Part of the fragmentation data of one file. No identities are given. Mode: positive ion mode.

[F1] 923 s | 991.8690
79.0275 (2), 88.1122 (6), 115.0111 (2), 118.1504 (2), 128.0323 (2), 187.0341 (2), 320.0414 (3), 709.6096 (6), 991.8675 (100)

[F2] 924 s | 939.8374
93.9049 (3), 108.0868 (3), 333.2652 (5), 356.8113 (4), 402.9146 (4), 683.6025 (5), 721.4261 (5), 753.3245 (4), 939.8370 (100)

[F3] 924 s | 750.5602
88.1122 (100)

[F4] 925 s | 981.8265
97.1319 (84), 109.2889 (94), 192.5969 (93), 239.9753 (97), 293.6735 (100), 392.7743 (97)

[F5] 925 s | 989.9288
119.9338 (79), 128.0539 (85), 151.9615 (86), 249.2280 (91), 606.6480 (92), 822.7933 (100)

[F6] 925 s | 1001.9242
145.8149 (77), 177.9482 (70), 333.8536 (70), 370.8667 (72), 478.9933 (87), 614.6580 (84), 781.6515 (100)

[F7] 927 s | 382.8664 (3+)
142.9484 (7), 164.9302 (69), 244.8966 (7), 262.9070 (20), 266.8786 (45), 284.8891 (100), 346.8446 (4), 364.8549 (5), 382.8651 (3)

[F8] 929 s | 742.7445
59.0495 (6), 61.9393 (4), 64.0188 (5), 135.0828 (6), 199.1124 (5), 265.1305 (6), 287.2682 (6), 404.8440 (6), 426.8294 (10), 504.3812 (6), 510.7667 (49), 528.7776 (100), 546.7910 (53), 675.6452 (7)

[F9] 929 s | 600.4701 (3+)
133.0861 (21), 177.1123 (11), 284.8895 (10), 386.8366 (32), 404.8480 (100), 415.2543 (46), 502.8253 (4), 600.4730 (11)

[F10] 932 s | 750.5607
88.1122 (100)

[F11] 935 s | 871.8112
230.0175 (8), 258.3212 (8), 282.0799 (7), 497.6037 (8), 553.3438 (7), 647.8706 (8), 871.8099 (100)

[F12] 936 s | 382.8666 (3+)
142.9483 (9), 164.9302 (70), 244.8965 (7), 262.9072 (20), 266.8784 (45), 284.8891 (100), 346.8452 (4), 364.8546 (5)

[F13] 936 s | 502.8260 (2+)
88.1122 (20), 164.9300 (20), 266.8787 (19), 284.8888 (52), 306.8698 (12), 368.8266 (23), 382.8650 (4), 386.8375 (100), 404.8479 (69)

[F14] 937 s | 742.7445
54.9818 (5), 55.9601 (6), 59.0495 (8), 164.9297 (7), 426.8314 (8), 510.7667 (51), 528.7776 (100), 546.7910 (67), 566.5079 (7)

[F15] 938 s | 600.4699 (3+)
133.0860 (22), 177.1120 (10), 221.1385 (4), 284.8895 (9), 386.8368 (26), 404.8482 (100), 415.2544 (48), 600.4701 (11)

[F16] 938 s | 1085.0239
88.1124 (100), 133.3882 (5), 186.4680 (5), 256.3507 (6)

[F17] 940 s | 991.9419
546.6923 (67), 691.6522 (100), 718.6752 (78), 767.6436 (70)

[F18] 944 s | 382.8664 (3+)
142.9483 (9), 164.9302 (63), 244.8966 (5), 262.9070 (19), 266.8785 (41), 284.8891 (100), 346.8451 (4), 364.8553 (5)

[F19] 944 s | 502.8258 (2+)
88.1123 (17), 164.9300 (23), 266.8787 (16), 284.8890 (58), 306.8716 (11), 368.8266 (21), 386.8375 (100), 404.8479 (68)

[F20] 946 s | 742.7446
59.0496 (9), 217.0227 (6), 282.0363 (5), 408.8178 (8), 426.8275 (7), 504.8436 (6), 510.7687 (53), 528.7767 (100), 546.7899 (66)

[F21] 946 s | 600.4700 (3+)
133.0860 (24), 164.9303 (3), 177.1121 (12), 284.8893 (4), 368.8276 (3), 371.2287 (3), 386.8373 (32), 404.8476 (100), 415.2541 (46), 502.8260 (4), 600.4699 (15), 1558.1499 (4)

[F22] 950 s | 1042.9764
83.8839 (9), 86.9463 (8), 88.0211 (8), 115.1125 (9), 323.3871 (10), 411.6595 (11), 546.3969 (11), 603.5312 (52), 612.4653 (10), 631.5641 (57), 715.6552 (40), 743.6920 (100)

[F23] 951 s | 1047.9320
182.9862 (6), 377.9051 (6), 398.9194 (6), 441.7258 (6), 751.9825 (7), 837.4259 (6), 1047.9274 (100)

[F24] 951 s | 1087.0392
81.0929 (5), 88.1123 (100), 127.0299 (4), 138.9112 (4), 165.8205 (4), 206.0674 (4), 275.3307 (4), 469.8153 (4), 493.2771 (5), 607.9125 (5), 947.6689 (5), 1045.3174 (5), 1065.8346 (4), 1071.6572 (5)

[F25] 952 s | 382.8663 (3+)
142.9484 (9), 164.9301 (66), 244.8963 (6), 262.9071 (18), 266.8784 (42), 284.8890 (100), 346.8456 (4), 364.8553 (6)

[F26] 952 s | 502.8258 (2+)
88.1122 (18), 164.9299 (23), 266.8784 (22), 284.8891 (61), 306.8705 (11), 368.8274 (26), 386.8375 (100), 404.8477 (74)

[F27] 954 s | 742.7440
72.8772 (5), 114.8685 (5), 132.8911 (5), 393.0470 (6), 426.8304 (8), 505.4892 (6), 510.7654 (36), 528.7776 (100), 546.7902 (65), 633.3395 (6)

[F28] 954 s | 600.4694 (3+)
133.0861 (28), 177.1120 (14), 221.1383 (3), 284.8885 (11), 386.8372 (28), 404.8478 (100), 415.2538 (48), 600.4731 (9), 969.2763 (4)

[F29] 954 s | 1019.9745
89.0019 (82), 126.9022 (85), 540.1683 (100), 545.4945 (100), 548.0275 (96), 551.3016 (95), 551.5851 (97)

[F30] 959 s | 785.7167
59.0494 (12), 118.1283 (13), 495.3783 (14), 599.7454 (19), 785.7200 (100)

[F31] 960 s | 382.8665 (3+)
142.9483 (9), 164.9302 (64), 244.8969 (6), 262.9069 (19), 266.8785 (44), 284.8891 (100), 346.8456 (3), 364.8556 (6)

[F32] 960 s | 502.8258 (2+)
88.1122 (20), 164.9300 (23), 266.8785 (16), 284.8891 (61), 306.8708 (12), 368.8268 (23), 382.8658 (5), 386.8373 (100), 404.8481 (76)

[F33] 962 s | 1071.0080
227.0094 (16), 306.9935 (15), 506.6763 (16), 603.5339 (66), 637.2590 (14), 687.6232 (21), 741.4143 (15), 743.6882 (23), 762.4163 (16), 771.7276 (100), 799.7426 (15), 1052.8240 (16)

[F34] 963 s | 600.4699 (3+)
133.0861 (21), 177.1121 (11), 221.1380 (4), 284.8894 (5), 371.2282 (4), 386.8383 (24), 404.8484 (100), 415.2540 (50), 502.8264 (3), 600.4708 (16), 630.1413 (3), 761.8216 (3), 766.6357 (3), 958.2137 (3), 1557.5176 (4)

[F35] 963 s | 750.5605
88.1122 (100)

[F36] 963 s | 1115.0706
88.1121 (100), 235.2543 (6), 369.0319 (7), 393.1307 (7), 478.2831 (7), 887.4296 (7), 902.0217 (7), 1046.2139 (7)

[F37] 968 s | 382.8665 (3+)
142.9481 (7), 164.9302 (64), 244.8962 (6), 262.9071 (19), 266.8784 (43), 284.8891 (100), 346.8458 (4), 364.8552 (5)

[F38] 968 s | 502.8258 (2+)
88.1122 (26), 164.9301 (31), 266.8777 (18), 284.8887 (59), 306.8705 (13), 368.8264 (27), 386.8372 (100), 404.8478 (77)

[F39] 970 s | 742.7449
67.9205 (6), 116.9387 (5), 309.7935 (7), 408.8155 (9), 426.8283 (22), 448.8116 (10), 510.7694 (63), 528.7798 (100), 546.7897 (76), 555.7619 (7)

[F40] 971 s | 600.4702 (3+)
133.0863 (29), 177.1122 (10), 221.1387 (4), 284.8903 (8), 327.2014 (3), 371.2301 (4), 386.8375 (29), 404.8480 (100), 415.2536 (48), 600.4714 (11), 1197.5549 (3), 1507.0259 (4)

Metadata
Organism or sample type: Homo sapiens
MS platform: Thermo Q Exactive Orbitrap
Sample: material: prostate cancer cells; genotype: THEM6 knockout 1 (CRISPR); strain: 22Rv1; extract: butanol-methanol 1:1; condition: 22rv1_T6_KO1; chromatography: Reversed phase; Acquity CSH C18 (100 x 2.1mm, 1.7um)
Title: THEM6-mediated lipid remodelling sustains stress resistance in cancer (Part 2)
